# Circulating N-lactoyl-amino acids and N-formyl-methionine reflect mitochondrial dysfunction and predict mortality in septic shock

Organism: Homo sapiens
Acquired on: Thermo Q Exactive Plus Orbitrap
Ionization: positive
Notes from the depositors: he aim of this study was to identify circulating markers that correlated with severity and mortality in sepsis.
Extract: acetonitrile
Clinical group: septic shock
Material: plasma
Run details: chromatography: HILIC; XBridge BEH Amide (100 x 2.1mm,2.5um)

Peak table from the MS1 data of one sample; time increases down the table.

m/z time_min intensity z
288.119 6.32 1.0e5 -
386.124 6.32 8.7e4 -
367.991 6.32 8.5e4 -
173.092 6.32 7.5e4 -
93.045 6.32 7.1e4 -
229.050 6.32 7.1e4 -
335.125 6.32 4.9e4 -
156.948 6.32 3.6e4 -
376.142 6.34 8.7e5 -
86.096 6.34 3.0e5 -
159.076 6.34 3.0e5 -
346.009 6.34 2.3e5 -
379.150 6.34 1.6e5 -
392.116 6.34 1.5e5 -
186.124 6.34 1.5e5 -
203.102 6.34 1.1e5 -
288.087 6.34 1.1e5 -
263.124 6.34 9.6e4 -
430.161 6.34 8.8e4 -
318.129 6.34 8.2e4 -
395.117 6.34 6.8e4 -
330.098 6.34 6.6e4 -
249.120 6.34 4.3e4 -
214.032 6.34 4.0e4 -
78.956 6.36 1.9e5 -
144.927 6.38 8.8e5 -
180.898 6.38 1.2e5 -
464.883 6.38 8.7e4 -
486.838 6.38 6.8e4 -
592.829 6.38 5.2e4 -
716.830 6.38 4.3e4 -
104.957 6.38 4.1e4 -
676.810 6.38 3.7e4 -
236.922 6.38 3.2e4 -
171.169 6.40 6.5e5 1
162.112 6.40 5.9e5 -
102.091 6.40 4.8e5 -
147.113 6.40 4.5e5 -
340.882 6.40 3.4e5 -
104.989 6.40 2.5e5 -
402.882 6.40 1.9e5 -
380.874 6.40 1.7e5 -
446.846 6.40 1.3e5 -
380.900 6.40 1.2e5 -
250.892 6.40 1.0e5 -
486.865 6.40 9.4e4 -
570.847 6.40 7.8e4 -
632.848 6.40 6.6e4 -
526.883 6.40 6.3e4 -
290.884 6.40 6.2e4 -
153.159 6.40 5.9e4 -
548.865 6.40 5.6e4 -
552.810 6.40 5.5e4 -
528.849 6.40 5.2e4 -
568.841 6.40 4.9e4 -
530.828 6.40 4.3e4 -
504.888 6.40 3.8e4 -
93.022 6.40 3.7e4 -
462.903 6.40 3.7e4 -
614.811 6.40 3.6e4 -
257.074 6.42 7.9e5 1
279.056 6.42 3.5e5 -
129.139 6.42 3.2e5 -
257.062 6.42 2.1e5 -
301.038 6.42 2.0e5 -
286.151 6.42 1.6e5 -
323.020 6.42 9.7e4 -
279.044 6.42 8.6e4 -
184.920 6.42 7.8e4 -
205.082 6.42 7.1e4 -
213.123 6.42 6.0e4 -
229.129 6.42 5.9e4 -
508.847 6.42 5.6e4 -
291.012 6.42 5.5e4 -
654.829 6.42 4.8e4 -
329.030 6.42 4.6e4 -
237.097 6.42 4.5e4 -
309.986 6.42 4.2e4 -
89.042 6.42 3.6e4 -
275.072 6.42 3.2e4 -
372.190 6.44 9.8e5 -
191.066 6.44 1.1e5 -
337.153 6.44 9.5e4 -
399.128 6.44 8.3e4 -
288.004 6.44 7.7e4 -
135.096 6.44 6.5e4 -
213.048 6.44 3.9e4 -
360.150 6.47 7.8e4 -
185.140 6.47 3.5e4 -
108.056 6.49 1.1e5 -
389.984 6.49 5.7e4 -
434.224 6.51 2.5e5 1
365.203 6.51 1.8e5 -
145.097 6.51 1.6e5 -
111.055 6.51 1.6e5 -
368.002 6.51 1.5e5 -
371.187 6.51 1.3e5 -
371.223 6.51 7.9e4 -
342.016 6.51 7.4e4 -
347.024 6.51 5.2e4 -
